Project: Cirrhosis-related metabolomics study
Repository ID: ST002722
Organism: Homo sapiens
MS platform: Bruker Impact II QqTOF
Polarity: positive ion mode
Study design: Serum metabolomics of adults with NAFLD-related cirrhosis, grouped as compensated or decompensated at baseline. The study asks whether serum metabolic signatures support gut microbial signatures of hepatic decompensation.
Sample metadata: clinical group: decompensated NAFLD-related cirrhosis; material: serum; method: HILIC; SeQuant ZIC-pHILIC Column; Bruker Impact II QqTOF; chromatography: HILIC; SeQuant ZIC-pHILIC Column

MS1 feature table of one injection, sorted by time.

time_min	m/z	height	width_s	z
25.42	173.991	7.1e2	4	-
25.46	125.076	7.1e2	15	-
25.46	329.219	5.4e2	10	-
25.46	73.068	7.1e2	5	-
25.46	305.974	5.5e2	3	-
25.47	163.024	7.3e2	5	-
25.47	159.057	5.0e2	6	-
25.47	203.082	4.9e2	13	-
25.54	172.995	6.4e2	8	-
25.58	305.975	7.2e2	5	-
25.60	128.076	6.9e2	5	-
25.60	82.031	9.3e2	9	-
25.61	163.024	7.0e2	19	-
25.61	140.074	4.9e2	4	-
25.62	329.220	6.4e2	3	-
25.62	147.118	4.2e2	1	-
25.63	125.077	5.7e2	4	-
25.64	311.209	1.2e3	17	-
25.67	305.973	6.2e2	7	-
25.67	201.067	5.5e2	4	-
25.67	141.045	4.5e2	2	-
25.68	221.094	5.4e2	3	-
25.69	128.076	7.8e2	32	-
25.70	125.076	6.6e2	5	-
25.71	172.995	5.2e2	7	-
25.76	217.045	5.7e2	9	-
25.77	311.208	1.3e3	14	-
25.80	173.991	6.6e2	12	-
25.81	329.219	5.2e2	4	-
25.81	201.068	4.1e2	4	-
25.83	126.061	5.0e2	3	-
25.83	132.107	4.7e2	2	-
25.83	177.014	4.6e2	2	-
25.83	203.084	6.9e2	17	-
25.83	125.076	4.6e2	6	-
25.84	159.056	7.0e2	23	-
25.86	221.093	5.7e2	8	-
25.86	73.068	5.6e2	3	-
25.90	157.023	8.7e2	46	-
25.90	173.992	6.7e2	7	-
25.93	82.031	8.3e2	13	-
25.93	73.069	6.3e2	3	-
25.93	305.974	5.8e2	4	-
25.94	217.045	7.8e2	6	-
25.98	159.002	4.5e2	2	-
25.98	203.084	6.8e2	2	-
25.99	173.991	7.1e2	29	-
26.00	126.060	7.9e2	7	-
26.01	329.218	5.4e2	2	-
26.01	141.045	5.4e2	6	-
26.02	221.094	5.7e2	8	-
26.05	73.069	4.6e2	2	-
26.06	172.995	1.2e3	2	-
26.06	141.046	4.2e2	3	-
26.08	329.219	4.9e2	3	-
26.08	163.025	7.4e2	10	-
26.11	132.108	4.5e2	5	-
26.13	126.060	5.5e2	3	-
26.14	163.024	6.2e2	8	-
26.14	203.083	7.5e2	15	-
26.15	305.974	6.1e2	2	-
26.15	221.095	5.7e2	4	-
26.15	329.219	5.5e2	2	-
26.19	140.074	5.4e2	4	-
26.21	132.108	6.3e2	3	-
26.23	201.068	5.8e2	7	-
26.24	201.104	4.0e2	2	-
26.25	159.002	5.2e2	9	-
26.25	221.094	9.1e2	7	-
26.27	329.219	5.8e2	7	-
26.27	126.060	5.0e2	5	-
26.30	125.076	7.6e2	7	-
26.30	73.068	6.4e2	2	-
26.30	132.964	4.0e2	3	-
26.31	305.974	4.8e2	5	-
26.31	172.995	4.7e2	5	-
26.33	175.034	7.1e2	2	-
26.33	163.025	6.9e2	16	-
26.37	191.006	5.8e2	3	-
26.41	172.995	6.7e2	4	-
26.41	132.108	5.1e2	4	-
26.43	159.056	9.3e2	6	-
26.43	159.002	5.3e2	8	-
26.46	81.035	9.5e2	57	-
26.47	329.220	5.2e2	3	-
26.50	175.034	4.5e2	6	-
26.54	141.044	7.4e2	7	-
26.56	132.108	4.7e2	3	-
26.57	305.975	5.4e2	14	-
26.59	201.067	7.2e2	14	-
26.59	175.034	4.3e2	2	-
26.62	159.002	4.9e2	5	-
26.66	221.094	8.8e2	18	-
26.66	172.996	5.6e2	8	-
26.66	140.074	4.9e2	2	-
26.66	132.107	4.6e2	5	-
26.66	126.060	4.6e2	4	-
26.67	141.045	6.6e2	3	-
26.69	217.045	4.2e2	3	-
26.69	173.991	9.5e2	7	-
26.70	163.025	6.8e2	11	-
26.71	219.078	4.7e2	5	-
26.73	82.031	8.4e2	9	-
26.74	159.003	5.5e2	4	-
26.74	217.046	5.0e2	3	-
26.74	141.046	6.9e2	4	-
26.74	72.084	5.8e2	3	-
26.74	175.034	5.4e2	5	-
26.78	315.239	1.0e3	33	-
26.79	143.060	1.2e3	9	-
26.82	315.243	6.4e2	3	-
26.82	159.003	4.6e2	2	-
26.83	125.076	6.4e2	7	-
26.85	201.067	7.8e2	18	-
26.85	132.107	7.4e2	8	-
26.87	172.996	6.7e2	16	-
26.89	203.082	1.0e3	19	-
26.90	163.024	6.5e2	8	-
26.90	329.219	5.6e2	8	-
26.91	141.045	6.1e2	12	-
26.97	81.035	9.0e2	42	-
26.97	126.060	4.7e2	6	-
26.98	125.076	4.8e2	5	-
26.99	73.069	5.8e2	6	-
27.02	217.045	6.1e2	14	-
27.02	163.024	9.1e2	4	-
27.02	159.002	7.1e2	8	-
27.04	329.218	5.3e2	7	-
27.08	73.069	4.7e2	5	-
27.11	173.993	4.7e2	3	-
27.13	172.995	5.1e2	3	-
27.13	221.094	9.2e2	26	-
27.16	311.208	1.3e3	27	-
27.20	159.002	4.4e2	2	-
27.21	126.059	6.2e2	2	-
27.21	163.024	7.3e2	9	-
27.26	329.217	4.7e2	2	-
27.27	104.997	8.2e2	47	-
27.29	163.024	5.1e2	6	-
27.30	157.023	7.3e2	18	-
27.30	173.991	5.6e2	16	-
27.32	203.082	6.3e2	15	-
27.37	159.002	4.3e2	6	-
27.39	132.107	5.0e2	3	-
27.40	141.045	7.1e2	24	-
27.44	193.165	6.5e2	6	-
27.45	680.491	2.2e3	11	1
27.45	294.214	6.5e2	32	-
27.45	415.218	5.1e2	5	-
27.46	155.113	7.3e2	15	-
27.46	222.153	6.7e2	13	-
27.46	226.187	6.3e2	3	-
27.47	172.139	9.3e2	48	-
27.47	244.198	5.3e2	7	-
27.50	91.059	7.0e2	13	-
27.53	143.061	4.4e2	4	-
27.53	226.187	5.5e2	4	-
27.54	313.151	1.1e3	15	-
27.56	251.188	9.0e2	56	-
27.56	214.187	6.1e2	4	-
27.58	327.016	8.7e2	57	-
27.58	131.123	5.0e2	4	-
27.59	205.092	8.4e2	51	-
27.59	315.240	5.9e2	5	-
27.59	82.030	5.1e2	12	-
27.59	193.165	9.1e2	53	-
27.59	111.122	5.1e2	6	-
27.60	329.013	7.3e2	27	-
27.61	272.978	5.4e2	7	-
27.63	221.124	5.9e2	19	-
27.65	149.029	1.4e3	42	-
27.65	98.980	5.5e2	6	-
27.65	211.176	1.5e3	55	-
27.68	177.061	1.1e3	29	-
27.68	663.464	5.5e2	13	-
27.71	171.108	5.2e2	6	-
27.72	229.187	7.6e2	21	-
27.74	338.349	1.2e3	35	-
27.74	294.959	4.7e2	9	-
27.75	226.188	6.6e2	14	-
27.75	221.125	5.7e2	4	-
27.76	277.187	6.8e2	40	-
27.76	315.239	5.7e2	12	-
27.77	125.076	6.4e2	11	-
27.80	109.106	8.0e2	25	-
27.80	311.208	6.7e2	8	-
27.80	98.980	4.8e2	6	-
27.83	155.979	6.0e2	9	-
27.83	155.112	8.7e2	10	-
27.85	294.957	6.9e2	2	-
27.86	222.152	5.6e2	3	-
27.86	81.036	5.0e2	3	-
27.89	214.186	5.2e2	8	-
27.90	109.106	6.3e2	24	-
27.90	315.241	5.8e2	4	-
27.90	268.196	4.7e2	4	-
27.91	244.198	9.1e2	24	-
27.91	95.090	5.2e2	4	-
27.92	91.058	5.8e2	5	-
27.92	161.102	5.1e2	4	-
